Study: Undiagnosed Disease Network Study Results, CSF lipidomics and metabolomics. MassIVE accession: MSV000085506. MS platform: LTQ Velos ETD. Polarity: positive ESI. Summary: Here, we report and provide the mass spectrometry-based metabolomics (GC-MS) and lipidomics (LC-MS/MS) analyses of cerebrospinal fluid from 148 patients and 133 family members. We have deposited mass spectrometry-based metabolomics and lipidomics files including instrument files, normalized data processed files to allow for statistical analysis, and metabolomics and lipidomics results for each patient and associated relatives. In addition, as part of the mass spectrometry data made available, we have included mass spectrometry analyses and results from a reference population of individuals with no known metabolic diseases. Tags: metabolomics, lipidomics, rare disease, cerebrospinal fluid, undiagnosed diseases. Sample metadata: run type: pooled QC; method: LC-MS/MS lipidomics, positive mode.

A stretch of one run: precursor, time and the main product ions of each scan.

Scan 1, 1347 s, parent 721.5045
|m/z|relative abundance (%)|
|:---|:---|
|165.1978|40|
|168.0917|39|
|178.8452|38|
|184.0724|100|
|295.8870|45|
|517.3251|44|
|549.3164|53|

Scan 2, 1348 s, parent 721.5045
|m/z|relative abundance (%)|
|:---|:---|
|633.5228|18|
|636.4575|26|
|658.5016|27|
|661.3890|71|
|663.4232|19|
|686.7347|17|
|694.6867|24|
|702.5100|35|
|703.5656|100|
|704.5270|38|

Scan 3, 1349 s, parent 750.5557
|m/z|relative abundance (%)|
|:---|:---|
|625.6956|16|
|626.5641|100|
|663.4356|28|
|687.6689|14|
|689.6550|15|
|690.5777|19|
|715.5242|12|
|731.7194|15|
|732.5910|33|
|733.6119|16|

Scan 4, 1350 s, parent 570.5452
|m/z|relative abundance (%)|
|:---|:---|
|135.0623|8|
|225.1629|49|
|254.3031|17|
|272.2686|100|
|328.3335|14|
|371.2167|35|
|496.4682|10|
|508.2113|8|
|552.4755|30|
|553.3475|98|

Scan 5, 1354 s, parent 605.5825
|m/z|relative abundance (%)|
|:---|:---|
|299.1851|80|
|345.3145|4|
|346.2571|72|
|569.6286|6|
|570.4907|89|
|588.4360|100|

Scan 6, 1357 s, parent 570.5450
|m/z|relative abundance (%)|
|:---|:---|
|123.0232|6|
|134.9998|11|
|149.0344|8|
|225.1476|47|
|254.2319|27|
|271.2888|9|
|272.2481|100|
|299.2373|40|
|328.2877|19|
|496.5253|9|

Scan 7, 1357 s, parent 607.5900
|m/z|relative abundance (%)|
|:---|:---|
|150.1936|4|
|299.2582|6|
|300.2599|8|
|301.2697|5|
|347.3352|10|
|348.3378|5|
|439.2036|11|
|495.2650|100|
|551.3279|53|
|572.5511|9|

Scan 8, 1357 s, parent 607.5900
|m/z|relative abundance (%)|
|:---|:---|
|299.2718|22|
|300.2783|35|
|301.2899|19|
|346.3525|17|
|347.3478|37|
|348.3668|29|
|551.2987|34|
|572.5742|85|
|589.7458|12|
|590.5710|100|

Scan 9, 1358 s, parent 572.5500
|m/z|relative abundance (%)|
|:---|:---|
|135.0268|16|
|225.1452|53|
|226.1656|43|
|254.2591|28|
|255.2706|27|
|272.2828|95|
|273.2868|100|
|299.1988|24|
|300.2389|27|
|329.2992|22|

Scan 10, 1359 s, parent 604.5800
|m/z|relative abundance (%)|
|:---|:---|
|299.2010|76|
|345.2723|64|
|568.6375|6|
|569.5191|92|
|586.8529|12|
|587.5178|100|

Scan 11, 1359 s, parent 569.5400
|m/z|relative abundance (%)|
|:---|:---|
|123.0752|5|
|134.9657|13|
|137.1043|6|
|148.9515|6|
|225.1076|51|
|254.2659|25|
|272.2123|100|
|299.1794|11|
|328.2453|19|
|496.4420|10|

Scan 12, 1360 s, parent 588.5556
|m/z|relative abundance (%)|
|:---|:---|
|225.1470|16|
|243.1949|14|
|272.2661|9|
|290.2817|10|
|299.2239|52|
|300.2570|7|
|345.3743|10|
|346.3094|63|
|569.5735|23|
|570.5137|100|

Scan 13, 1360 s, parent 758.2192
|m/z|relative abundance (%)|
|:---|:---|
|147.0655|20|
|149.0447|56|
|221.0841|50|
|225.0426|26|
|281.0508|100|
|299.0614|63|
|341.0172|72|
|355.0696|43|
|359.0281|44|
|415.0365|56|

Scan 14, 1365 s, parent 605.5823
|m/z|relative abundance (%)|
|:---|:---|
|299.1834|34|
|300.2131|39|
|346.2931|33|
|347.3049|44|
|570.5786|8|
|571.5162|90|
|588.6459|12|
|589.5152|100|

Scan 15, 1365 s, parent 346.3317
|m/z|relative abundance (%)|
|:---|:---|
|97.0694|11|
|109.1335|9|
|121.0304|20|
|135.0977|26|
|149.0907|15|
|158.1642|9|
|172.1843|10|
|254.2690|72|
|271.2802|17|
|272.3154|100|

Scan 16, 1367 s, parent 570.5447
|m/z|relative abundance (%)|
|:---|:---|
|134.9731|11|
|225.1867|53|
|226.1968|13|
|254.2691|30|
|272.2829|100|
|273.2716|26|
|299.2301|34|
|300.2919|9|
|328.2997|23|
|496.5289|9|

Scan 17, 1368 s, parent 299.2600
|m/z|relative abundance (%)|
|:---|:---|
|85.0976|11|
|95.0522|28|
|109.1151|18|
|111.0953|13|
|122.9999|18|
|137.0279|15|
|225.1971|87|
|243.2421|99|
|281.1341|15|
|282.1761|100|

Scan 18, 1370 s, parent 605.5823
|m/z|relative abundance (%)|
|:---|:---|
|299.1721|88|
|345.2823|5|
|346.2372|79|
|545.4324|5|
|569.4772|8|
|570.4508|99|
|587.3160|14|
|588.4505|100|

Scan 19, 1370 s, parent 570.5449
|m/z|relative abundance (%)|
|:---|:---|
|135.1265|13|
|207.2209|9|
|225.1570|51|
|254.2466|28|
|271.2669|10|
|272.2657|100|
|299.2461|46|
|328.3854|20|
|496.5546|10|
|553.4557|17|

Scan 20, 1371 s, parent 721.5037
|m/z|relative abundance (%)|
|:---|:---|
|103.0850|96|
|164.0532|81|
|183.9285|79|
|326.6745|98|
|364.7549|100|
|407.4995|94|
|418.7432|86|
|503.4940|83|
|558.3055|99|

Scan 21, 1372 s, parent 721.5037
|m/z|relative abundance (%)|
|:---|:---|
|591.2354|23|
|636.3831|25|
|661.5029|100|
|663.5899|23|
|674.4213|19|
|685.5414|21|
|686.6347|19|
|702.4242|22|
|703.5630|99|
|704.5688|43|

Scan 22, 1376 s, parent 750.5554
|m/z|relative abundance (%)|
|:---|:---|
|111.8556|4|
|144.9962|5|
|184.0730|100|
|185.0770|20|
|186.0768|8|
|323.6530|4|
|551.3256|5|
|576.4418|5|
|638.8362|4|
|674.4888|6|

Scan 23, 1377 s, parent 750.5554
|m/z|relative abundance (%)|
|:---|:---|
|184.0201|46|
|390.2191|45|
|663.4173|31|
|687.5899|28|
|690.4965|37|
|691.4890|17|
|692.5327|27|
|731.5699|21|
|732.5799|100|
|733.5547|38|

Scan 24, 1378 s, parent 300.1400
|m/z|relative abundance (%)|
|:---|:---|
|112.0022|14|
|137.1501|18|
|159.1708|13|
|225.2150|24|
|226.1168|21|
|240.0231|27|
|241.0727|65|
|254.1287|30|
|282.2976|81|
|283.2553|100|

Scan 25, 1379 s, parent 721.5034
|m/z|relative abundance (%)|
|:---|:---|
|92.9374|46|
|184.0728|67|
|275.0876|44|
|371.1664|49|
|389.3730|45|
|392.7026|47|
|401.2393|57|
|593.2210|49|
|605.3763|100|
|643.0751|48|

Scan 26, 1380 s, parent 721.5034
|m/z|relative abundance (%)|
|:---|:---|
|591.3495|17|
|636.2123|18|
|661.3472|100|
|663.4662|19|
|685.6298|31|
|686.7422|26|
|694.5796|28|
|702.5174|21|
|703.5309|95|
|704.5975|47|

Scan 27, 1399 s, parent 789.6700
|m/z|relative abundance (%)|
|:---|:---|
|124.9996|4|
|184.0730|100|
|185.0766|23|
|186.0772|8|

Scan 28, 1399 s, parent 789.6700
|m/z|relative abundance (%)|
|:---|:---|
|183.9907|100|
|184.9783|23|
|185.9762|7|
|770.6608|7|
|771.5972|22|

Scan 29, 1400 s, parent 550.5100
|m/z|relative abundance (%)|
|:---|:---|
|418.4294|5|
|421.3172|6|
|475.9229|20|
|476.7149|45|
|477.4216|100|
|495.2515|20|
|532.6143|25|
|533.4557|23|
|541.4976|12|

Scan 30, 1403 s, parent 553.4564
|m/z|relative abundance (%)|
|:---|:---|
|239.2158|1|
|313.2124|13|
|423.3248|1|
|493.3801|2|
|496.4219|1|
|497.2746|4|
|534.7662|2|
|535.5134|9|
|536.4436|4|
|553.4617|100|

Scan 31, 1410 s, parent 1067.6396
|m/z|relative abundance (%)|
|:---|:---|
|899.4557|21|
|900.4594|5|
|955.5174|100|
|956.5193|24|
|1011.5803|14|

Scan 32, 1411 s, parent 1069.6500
|m/z|relative abundance (%)|
|:---|:---|
|900.4581|8|
|901.4616|19|
|956.5209|26|
|957.5239|100|
|1013.5858|14|

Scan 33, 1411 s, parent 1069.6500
|m/z|relative abundance (%)|
|:---|:---|
|956.5772|6|
|957.5294|19|
|1012.7839|40|
|1013.5604|100|

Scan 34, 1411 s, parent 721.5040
|m/z|relative abundance (%)|
|:---|:---|
|123.0410|100|
|148.0246|77|
|182.1197|96|
|357.4066|67|
|357.4318|83|
|371.1641|82|
|390.9093|80|
|510.9299|71|
|549.3102|84|
|670.5606|88|

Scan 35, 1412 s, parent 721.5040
|m/z|relative abundance (%)|
|:---|:---|
|636.3718|41|
|660.6420|26|
|661.4442|100|
|662.6106|25|
|663.5432|39|
|685.5610|37|
|686.7001|25|
|702.6344|56|
|703.5312|97|
|704.5212|54|

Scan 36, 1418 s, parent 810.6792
|m/z|relative abundance (%)|
|:---|:---|
|146.9807|6|
|184.0726|37|
|250.2516|12|
|262.2525|100|
|264.2690|9|
|280.2632|14|
|626.5919|16|
|627.5902|24|
|630.6170|11|
|751.5795|14|

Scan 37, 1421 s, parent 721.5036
|m/z|relative abundance (%)|
|:---|:---|
|110.0713|54|
|111.1170|66|
|123.0421|100|
|151.1476|72|
|215.9197|56|
|274.8341|62|
|549.3235|78|
|620.7678|58|
|661.4243|75|
|674.6581|66|

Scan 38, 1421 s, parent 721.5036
|m/z|relative abundance (%)|
|:---|:---|
|591.3121|10|
|636.2170|6|
|660.8458|5|
|661.5480|21|
|663.4408|8|
|685.3807|11|
|702.7426|9|
|703.5903|25|
|704.6245|13|
|721.5097|100|

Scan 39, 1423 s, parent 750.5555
|m/z|relative abundance (%)|
|:---|:---|
|626.6395|77|
|663.5246|100|
|687.2297|59|
|690.3753|90|
|692.5190|61|
|714.6213|43|
|715.5131|57|
|731.7722|64|
|732.6646|88|
|733.5925|73|

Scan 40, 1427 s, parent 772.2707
|m/z|relative abundance (%)|
|:---|:---|
|147.0654|15|
|149.0446|42|
|207.0319|21|
|221.0841|100|
|225.0425|52|
|239.0947|29|
|281.0507|39|
|295.1027|23|
|299.0611|24|
|369.1215|10|

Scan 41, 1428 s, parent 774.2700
|m/z|relative abundance (%)|
|:---|:---|
|149.0447|50|
|207.0322|21|
|221.0842|100|
|222.0846|26|
|223.0803|25|
|225.0426|55|
|239.0948|32|
|281.0508|32|
|295.1027|18|
|299.0619|21|

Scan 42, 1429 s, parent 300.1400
|m/z|relative abundance (%)|
|:---|:---|
|155.0147|9|
|158.8781|20|
|168.0078|29|
|180.0641|16|
|225.1669|9|
|240.9727|59|
|241.9528|25|
|272.2537|9|
|282.0914|45|
|283.1348|100|

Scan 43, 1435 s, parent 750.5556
|m/z|relative abundance (%)|
|:---|:---|
|626.5516|41|
|663.4923|49|
|665.2893|25|
|690.4827|34|
|692.5037|24|
|714.8694|24|
|715.6845|32|
|731.8521|36|
|732.5637|100|
|733.5771|53|

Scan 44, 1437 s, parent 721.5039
|m/z|relative abundance (%)|
|:---|:---|
|109.1007|84|
|123.0418|99|
|195.0988|100|
|209.0730|56|
|211.0908|70|
|337.7643|54|
|605.3704|77|
|661.4487|63|
|667.4833|71|
|705.5145|54|

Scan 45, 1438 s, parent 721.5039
|m/z|relative abundance (%)|
|:---|:---|
|595.3608|3|
|636.1938|4|
|647.4043|4|
|661.4044|12|
|663.3400|3|
|685.6986|3|
|702.5638|4|
|703.4437|11|
|704.3915|12|
|721.5060|100|

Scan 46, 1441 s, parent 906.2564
|m/z|relative abundance (%)|
|:---|:---|
|149.0446|43|
|184.0730|39|
|221.0839|68|
|225.0425|33|
|281.0505|51|
|299.0610|33|
|341.0170|75|
|355.0691|100|
|359.0277|50|
|429.0876|32|

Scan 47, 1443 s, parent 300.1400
|m/z|relative abundance (%)|
|:---|:---|
|137.1689|11|
|155.0210|13|
|160.8836|8|
|210.2426|7|
|216.0802|9|
|240.2837|9|
|241.0385|33|
|243.1777|6|
|259.2262|14|
|283.2862|100|

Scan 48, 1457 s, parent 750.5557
|m/z|relative abundance (%)|
|:---|:---|
|427.3080|10|
|663.4663|13|
|690.4651|32|
|692.5845|11|
|714.8708|14|
|715.7358|15|
|731.5512|13|
|732.5568|45|
|733.6099|19|
|750.5537|100|

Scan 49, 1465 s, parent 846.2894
|m/z|relative abundance (%)|
|:---|:---|
|147.0653|12|
|149.0446|42|
|207.0320|22|
|221.0840|100|
|225.0424|58|
|239.0947|27|
|281.0506|38|
|295.1027|24|
|299.0612|23|
|355.0690|11|

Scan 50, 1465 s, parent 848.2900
|m/z|relative abundance (%)|
|:---|:---|
|149.0446|54|
|207.0320|20|
|221.0839|100|
|222.0846|23|
|223.0806|17|
|225.0425|61|
|239.0947|32|
|281.0506|35|
|295.1025|19|
|299.0607|20|

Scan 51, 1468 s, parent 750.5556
|m/z|relative abundance (%)|
|:---|:---|
|310.1626|26|
|663.4708|43|
|687.3243|36|
|689.8087|32|
|690.5984|59|
|692.3077|29|
|715.6143|78|
|731.8926|40|
|732.6526|100|
|733.6645|48|

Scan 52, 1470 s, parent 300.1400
|m/z|relative abundance (%)|
|:---|:---|
|118.1046|16|
|123.0352|13|
|212.0154|19|
|227.1340|19|
|240.1261|42|
|240.9982|68|
|243.1854|17|
|265.2900|16|
|282.1341|45|
|283.1012|100|

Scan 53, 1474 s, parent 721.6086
|m/z|relative abundance (%)|
|:---|:---|
|216.9777|9|
|351.1563|31|
|469.2636|93|
|603.4175|100|
|703.5402|4|

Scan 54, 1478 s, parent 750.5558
|m/z|relative abundance (%)|
|:---|:---|
|663.4463|26|
|687.4280|20|
|690.5508|49|
|692.4810|35|
|714.7373|18|
|715.6624|22|
|723.7123|26|
|731.8969|26|
|732.6942|100|
|733.5893|59|

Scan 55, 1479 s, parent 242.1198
|m/z|relative abundance (%)|
|:---|:---|
|123.0814|12|
|169.0702|26|
|181.9800|67|
|184.1667|23|
|196.0733|22|
|200.1115|20|
|214.1883|16|
|222.9966|12|
|224.1668|100|
|225.2218|50|

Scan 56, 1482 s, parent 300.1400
|m/z|relative abundance (%)|
|:---|:---|
|176.1199|13|
|194.9892|27|
|200.1547|29|
|214.0080|13|
|240.9887|62|
|244.0637|14|
|258.2453|14|
|267.1117|27|
|282.2806|55|
|283.1443|100|

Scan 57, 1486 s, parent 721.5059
|m/z|relative abundance (%)|
|:---|:---|
|98.9837|100|
|123.0414|11|
|181.0827|14|
|197.0777|11|
|211.0923|10|
|217.0480|10|
|371.1623|10|
|372.1662|8|
|398.0630|8|
|549.3082|12|

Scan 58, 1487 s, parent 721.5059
|m/z|relative abundance (%)|
|:---|:---|
|580.4719|23|
|594.3895|36|
|595.4105|38|
|603.6304|28|
|636.2570|25|
|661.3318|100|
|694.6392|24|
|702.6990|39|
|703.6318|91|
|704.6713|40|

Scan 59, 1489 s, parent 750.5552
|m/z|relative abundance (%)|
|:---|:---|
|629.4353|17|
|663.5288|38|
|665.4410|31|
|690.5621|51|
|692.4387|25|
|706.5934|24|
|715.5887|85|
|731.7096|44|
|732.5516|100|
|733.5562|73|

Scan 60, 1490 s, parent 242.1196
|m/z|relative abundance (%)|
|:---|:---|
|142.0866|17|
|169.0412|20|
|181.9491|94|
|182.9055|15|
|184.2137|21|
|200.1721|34|
|207.2249|21|
|223.2728|17|
|224.1934|100|
|225.1387|53|

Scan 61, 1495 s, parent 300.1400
|m/z|relative abundance (%)|
|:---|:---|
|114.0277|38|
|193.1201|19|
|225.1996|19|
|240.1303|54|
|241.1397|63|
|244.9118|22|
|254.9951|29|
|272.1490|16|
|282.2498|100|
|283.2760|75|

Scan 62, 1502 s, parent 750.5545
|m/z|relative abundance (%)|
|:---|:---|
|364.2492|21|
|365.2775|37|
|386.2552|19|
|607.4881|20|
|663.4007|21|
|690.4382|36|
|715.4584|53|
|731.7648|39|
|732.5089|100|
|733.3905|47|

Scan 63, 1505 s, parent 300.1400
|m/z|relative abundance (%)|
|:---|:---|
|88.0253|9|
|114.0905|28|
|137.0506|9|
|241.0047|46|
|254.0135|13|
|256.0995|13|
|258.1447|21|
|259.0469|18|
|282.2184|60|
|283.2226|100|

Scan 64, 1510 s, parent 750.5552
|m/z|relative abundance (%)|
|:---|:---|
|364.3483|32|
|365.3095|43|
|664.9978|22|
|687.0588|22|
|690.5191|51|
|692.5248|31|
|715.6290|65|
|731.7465|22|
|732.7204|100|
|733.6074|44|

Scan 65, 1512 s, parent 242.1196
|m/z|relative abundance (%)|
|:---|:---|
|98.1055|9|
|169.0188|38|
|182.0315|100|
|183.1239|12|
|196.1586|16|
|200.1027|19|
|207.2533|9|
|223.2488|10|
|224.1357|87|
|225.0838|30|

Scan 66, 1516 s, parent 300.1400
|m/z|relative abundance (%)|
|:---|:---|
|139.9243|7|
|177.0986|6|
|178.0043|12|
|219.1060|7|
|224.1892|11|
|240.1570|8|
|240.9361|10|
|242.0895|8|
|282.1761|31|
|283.1523|100|

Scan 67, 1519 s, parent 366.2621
|m/z|relative abundance (%)|
|:---|:---|
|123.1290|12|
|278.2191|11|
|306.2177|34|
|307.1943|27|
|308.1451|15|
|309.1834|12|
|330.1180|13|
|331.1341|13|
|348.2158|100|
|349.2999|70|

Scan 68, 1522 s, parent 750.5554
|m/z|relative abundance (%)|
|:---|:---|
|361.1443|23|
|364.2024|20|
|390.1824|100|
|690.5704|14|
|692.4467|8|
|714.7425|8|
|715.6108|18|
|731.7793|9|
|732.5165|45|
|733.4875|17|

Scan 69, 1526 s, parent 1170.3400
|m/z|relative abundance (%)|
|:---|:---|
|896.0034|27|
|995.9615|33|
|1082.1381|28|
|1095.8634|30|
|1109.8870|67|
|1110.6982|27|
|1112.7000|31|
|1135.6940|28|
|1151.9843|73|
|1152.8309|100|

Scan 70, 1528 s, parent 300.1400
|m/z|relative abundance (%)|
|:---|:---|
|106.9906|19|
|149.1309|23|
|156.0120|17|
|195.1072|18|
|201.2549|19|
|241.0078|94|
|256.3030|16|
|258.2238|28|
|282.1276|100|
|283.1136|74|

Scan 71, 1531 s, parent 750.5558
|m/z|relative abundance (%)|
|:---|:---|
|364.2618|100|
|387.3016|36|
|390.3109|18|
|392.3410|18|
|665.4285|20|
|692.5578|20|
|715.5848|39|
|731.8558|32|
|732.6835|83|
|733.5453|44|

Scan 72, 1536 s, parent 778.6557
|m/z|relative abundance (%)|
|:---|:---|
|209.0123|16|
|221.0477|71|
|225.0085|15|
|227.0193|8|
|237.0423|100|
|239.0579|49|
|253.0369|41|
|271.0479|16|
|397.9394|9|
|709.8495|11|

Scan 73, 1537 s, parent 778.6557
|m/z|relative abundance (%)|
|:---|:---|
|731.5317|5|
|743.5314|100|
|760.5779|11|
|761.5504|18|

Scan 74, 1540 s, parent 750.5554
|m/z|relative abundance (%)|
|:---|:---|
|364.2269|56|
|479.4094|83|
|507.5129|35|
|663.6062|45|
|665.5373|31|
|689.9002|32|
|715.5308|100|
|731.4603|34|
|732.5036|97|
|733.5284|63|

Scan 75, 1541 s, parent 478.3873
|m/z|relative abundance (%)|
|:---|:---|
|297.2682|23|
|349.2867|22|
|405.1934|19|
|418.2895|23|
|419.2415|40|
|420.2652|22|
|443.3109|20|
|460.3819|100|
|461.3213|67|
|478.3832|53|

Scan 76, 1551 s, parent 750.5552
|m/z|relative abundance (%)|
|:---|:---|
|390.1724|58|
|479.3615|17|
|493.3754|21|
|663.4454|15|
|665.3469|19|
|692.3040|18|
|715.6265|33|
|731.5792|31|
|732.6226|100|
|733.5903|37|

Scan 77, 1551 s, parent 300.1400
|m/z|relative abundance (%)|
|:---|:---|
|151.0506|21|
|158.8338|29|
|194.2495|18|
|240.0359|33|
|241.1631|33|
|243.0602|23|
|259.3157|15|
|259.9390|39|
|282.2203|62|
|283.2731|100|

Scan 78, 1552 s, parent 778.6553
|m/z|relative abundance (%)|
|:---|:---|
|171.1187|20|
|184.0730|37|
|209.0110|21|
|221.0474|74|
|227.0196|17|
|237.0423|100|
|239.0579|65|
|253.0379|42|
|255.0528|25|
|387.2887|91|

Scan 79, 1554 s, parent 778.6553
|m/z|relative abundance (%)|
|:---|:---|
|731.4804|6|
|743.5595|100|
|760.7028|14|
|761.6290|20|

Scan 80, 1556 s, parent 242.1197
|m/z|relative abundance (%)|
|:---|:---|
|98.0703|18|
|168.1114|14|
|169.1060|49|
|182.1093|72|
|183.0582|12|
|196.1991|20|
|200.1656|32|
|214.1288|17|
|224.1846|100|
|225.1887|40|

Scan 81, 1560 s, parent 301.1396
|m/z|relative abundance (%)|
|:---|:---|
|120.9479|12|
|123.0117|13|
|188.9609|18|
|227.1965|20|
|240.2209|100|
|241.1930|18|
|242.1706|13|
|245.1026|31|
|283.2303|51|
|284.2303|37|

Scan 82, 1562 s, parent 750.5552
|m/z|relative abundance (%)|
|:---|:---|
|361.2550|27|
|390.2513|26|
|663.3317|31|
|689.9155|26|
|690.7835|27|
|692.7512|23|
|715.4903|48|
|731.9633|40|
|732.6714|100|
|733.6332|32|

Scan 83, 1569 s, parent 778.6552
|m/z|relative abundance (%)|
|:---|:---|
|193.0147|17|
|209.0123|24|
|221.0481|81|
|237.0426|100|
|239.0583|51|
|253.0372|50|
|255.0516|23|
|271.0475|20|
|387.2895|64|
|507.4464|15|

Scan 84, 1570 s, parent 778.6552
|m/z|relative abundance (%)|
|:---|:---|
|731.5715|5|
|743.4916|100|
|760.5279|10|
|761.5157|20|

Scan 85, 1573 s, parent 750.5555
|m/z|relative abundance (%)|
|:---|:---|
|364.2243|32|
|365.3047|32|
|665.3589|27|
|690.6122|28|
|715.1478|24|
|715.7571|40|
|731.7448|37|
|732.6218|100|
|733.5916|39|
|741.3151|24|

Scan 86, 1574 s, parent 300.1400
|m/z|relative abundance (%)|
|:---|:---|
|211.8540|8|
|223.1259|42|
|240.1902|11|
|241.1499|55|
|254.1507|12|
|257.0348|9|
|258.1808|16|
|264.0898|8|
|282.3375|17|
|283.0710|100|

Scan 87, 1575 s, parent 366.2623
|m/z|relative abundance (%)|
|:---|:---|
|122.9879|9|
|278.0729|9|
|279.0732|13|
|306.0342|29|
|307.2177|19|
|308.2202|16|
|320.2912|8|
|331.2122|15|
|348.2130|100|
|349.2175|76|

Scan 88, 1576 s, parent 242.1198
|m/z|relative abundance (%)|
|:---|:---|
|98.0722|11|
|122.9738|11|
|169.0908|24|
|182.0505|65|
|183.0990|25|
|196.1004|17|
|198.0311|15|
|200.0641|23|
|224.0839|100|
|225.1047|34|

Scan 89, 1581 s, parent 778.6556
|m/z|relative abundance (%)|
|:---|:---|
|507.4584|5|
|731.5255|7|
|743.5435|100|
|760.7863|11|
|761.6141|21|

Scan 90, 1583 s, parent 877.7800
|m/z|relative abundance (%)|
|:---|:---|
|423.2642|22|
|424.3257|11|
|425.3062|22|
|453.2743|64|
|469.2454|46|
|523.4141|100|
|599.5492|14|
|668.4677|12|
|683.4783|34|
|712.5677|15|

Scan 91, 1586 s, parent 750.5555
|m/z|relative abundance (%)|
|:---|:---|
|361.2993|29|
|364.3264|30|
|387.3663|8|
|390.2137|100|
|690.6760|9|
|692.1533|24|
|715.5424|24|
|732.4621|87|
|733.5867|13|
|741.7403|10|

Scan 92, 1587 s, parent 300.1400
|m/z|relative abundance (%)|
|:---|:---|
|114.0601|7|
|127.0896|11|
|162.8784|8|
|167.9278|17|
|198.1619|19|
|200.0077|26|
|254.0944|10|
|258.2708|17|
|282.2238|63|
|283.2701|100|

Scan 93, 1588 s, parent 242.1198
|m/z|relative abundance (%)|
|:---|:---|
|98.1118|9|
|142.1001|8|
|169.1330|25|
|181.9472|81|
|183.1844|20|
|196.8851|6|
|200.0669|22|
|206.1740|22|
|224.1669|100|
|225.2399|35|

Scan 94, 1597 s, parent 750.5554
|m/z|relative abundance (%)|
|:---|:---|
|91.8773|43|
|102.1275|70|
|115.0368|68|
|387.2898|100|
|534.7335|47|
|546.6328|46|
|551.3234|47|
|621.3293|45|
|632.9683|44|
|743.7092|47|

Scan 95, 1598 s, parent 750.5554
|m/z|relative abundance (%)|
|:---|:---|
|364.3788|47|
|390.2558|22|
|663.4544|20|
|690.5570|33|
|692.5825|27|
|715.5943|15|
|732.0427|44|
|732.7670|100|
|733.6601|32|
|741.8636|15|

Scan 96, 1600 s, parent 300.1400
|m/z|relative abundance (%)|
|:---|:---|
|97.1251|23|
|160.2104|21|
|190.1867|11|
|202.7597|15|
|237.2130|21|
|240.0468|15|
|241.0235|22|
|245.1407|35|
|282.2979|64|
|283.2456|100|

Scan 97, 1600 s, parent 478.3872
|m/z|relative abundance (%)|
|:---|:---|
|343.2452|18|
|347.2553|19|
|349.2970|24|
|391.3736|20|
|404.2792|17|
|418.2905|31|
|419.2344|30|
|459.7409|28|
|460.3960|100|
|461.3093|55|

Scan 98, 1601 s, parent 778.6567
|m/z|relative abundance (%)|
|:---|:---|
|731.4522|6|
|743.4867|100|
|760.6654|11|
|761.5335|20|

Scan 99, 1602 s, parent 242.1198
|m/z|relative abundance (%)|
|:---|:---|
|98.0513|8|
|142.1589|13|
|169.1268|19|
|182.0616|59|
|183.1787|14|
|184.1194|11|
|196.2425|16|
|200.1154|26|
|224.0939|100|
|225.1393|43|

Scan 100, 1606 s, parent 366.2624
|m/z|relative abundance (%)|
|:---|:---|
|169.2127|8|
|279.1129|14|
|306.1872|30|
|307.2434|26|
|308.2440|21|
|330.2404|11|
|331.3344|10|
|348.2234|100|
|349.2971|64|
|366.2588|21|

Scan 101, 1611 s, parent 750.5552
|m/z|relative abundance (%)|
|:---|:---|
|663.4796|13|
|665.4717|10|
|687.4472|9|
|690.7048|13|
|692.5517|16|
|714.4659|9|
|715.4980|10|
|732.5665|35|
|733.6547|21|
|750.5663|100|

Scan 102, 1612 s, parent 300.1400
|m/z|relative abundance (%)|
|:---|:---|
|154.1134|15|
|200.0879|12|
|221.1526|13|
|236.0150|12|
|240.0431|15|
|244.9758|12|
|254.2876|16|
|258.1834|41|
|282.1637|100|
|283.1157|81|

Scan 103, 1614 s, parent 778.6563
|m/z|relative abundance (%)|
|:---|:---|
|184.0730|30|
|209.0116|28|
|221.0477|72|
|227.0228|16|
|237.0427|100|
|239.0582|62|
|253.0370|44|
|271.0469|16|
|387.2899|21|
|522.5227|29|

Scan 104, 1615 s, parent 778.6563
|m/z|relative abundance (%)|
|:---|:---|
|731.4271|7|
|743.5071|100|
|760.5211|11|
|761.5153|23|

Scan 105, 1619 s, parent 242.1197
|m/z|relative abundance (%)|
|:---|:---|
|98.1135|23|
|169.1532|27|
|181.9534|85|
|183.0367|12|
|184.1893|8|
|185.0547|13|
|200.0732|13|
|223.1317|11|
|224.0796|100|
|225.1670|36|

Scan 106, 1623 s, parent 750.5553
|m/z|relative abundance (%)|
|:---|:---|
|663.4706|31|
|665.2231|21|
|690.1053|29|
|692.4578|32|
|714.6102|27|
|715.4684|20|
|731.7189|37|
|732.5154|100|
|733.6038|37|
|741.5856|27|

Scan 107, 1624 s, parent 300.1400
|m/z|relative abundance (%)|
|:---|:---|
|135.0045|32|
|206.1954|15|
|212.2086|57|
|216.7540|20|
|225.7853|27|
|254.1931|37|
|256.1678|35|
|257.9253|26|
|282.1854|100|
|283.3087|82|

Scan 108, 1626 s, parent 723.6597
|m/z|relative abundance (%)|
|:---|:---|
|367.2816|30|
|369.3135|13|
|385.3633|23|
|649.3229|8|
|663.3467|8|
|664.4232|8|
|688.4506|8|
|704.6824|15|
|705.6929|100|
|706.5305|32|

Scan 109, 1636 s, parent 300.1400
|m/z|relative abundance (%)|
|:---|:---|
|114.1000|19|
|137.0853|14|
|180.9245|8|
|182.1272|19|
|204.2435|9|
|206.2224|8|
|240.2263|15|
|258.0067|13|
|282.2261|76|
|283.2361|100|

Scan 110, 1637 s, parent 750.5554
|m/z|relative abundance (%)|
|:---|:---|
|493.5113|15|
|663.6179|17|
|665.4592|20|
|687.8340|24|
|690.2709|35|
|714.6405|19|
|716.6183|14|
|731.9747|56|
|732.6729|100|
|733.5861|30|

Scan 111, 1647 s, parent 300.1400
|m/z|relative abundance (%)|
|:---|:---|
|114.1183|61|
|177.0965|21|
|186.2303|28|
|200.2210|25|
|240.2188|50|
|254.2766|18|
|255.1656|33|
|265.2682|21|
|282.3207|98|
|283.2489|100|

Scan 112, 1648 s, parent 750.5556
|m/z|relative abundance (%)|
|:---|:---|
|620.1580|17|
|662.4380|16|
|663.4891|16|
|690.3854|35|
|692.4998|15|
|714.6826|16|
|715.5899|27|
|731.8460|17|
|732.7702|100|
|733.7190|28|

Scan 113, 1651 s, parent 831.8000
|m/z|relative abundance (%)|
|:---|:---|
|523.5031|12|
|524.4802|33|
|525.4526|30|
|570.6085|27|
|571.5989|95|
|572.5081|100|
|814.7676|9|

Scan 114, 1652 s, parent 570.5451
|m/z|relative abundance (%)|
|:---|:---|
|123.0536|5|
|135.0069|11|
|149.0758|6|
|225.1400|48|
|254.2623|25|
|271.3127|7|
|272.2906|100|
|299.2318|19|
|328.2932|17|
|496.4674|12|

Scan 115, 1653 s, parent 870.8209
|m/z|relative abundance (%)|
|:---|:---|
|551.5806|69|
|636.4725|28|
|678.5441|24|
|740.2107|26|
|754.4626|29|
|811.9587|26|
|824.9062|55|
|825.9790|28|
|851.7906|51|
|852.7058|100|

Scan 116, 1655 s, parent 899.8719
|m/z|relative abundance (%)|
|:---|:---|
|287.2732|19|
|577.5616|46|
|578.5485|94|
|600.4846|29|
|602.7358|16|
|626.5101|42|
|839.1321|15|
|839.8442|14|
|881.9550|56|
|882.7689|100|

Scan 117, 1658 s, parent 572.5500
|m/z|relative abundance (%)|
|:---|:---|
|135.0434|14|
|225.1301|52|
|226.1877|37|
|254.2670|24|
|255.2633|28|
|272.2549|94|
|273.2630|100|
|328.2517|16|
|329.3039|20|
|497.5040|16|

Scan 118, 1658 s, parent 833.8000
|m/z|relative abundance (%)|
|:---|:---|
|523.4397|6|
|525.4200|6|
|526.4620|5|
|545.4212|34|
|570.5106|15|
|572.5179|11|
|573.5234|16|
|574.4947|12|
|591.5330|15|
|592.4930|100|
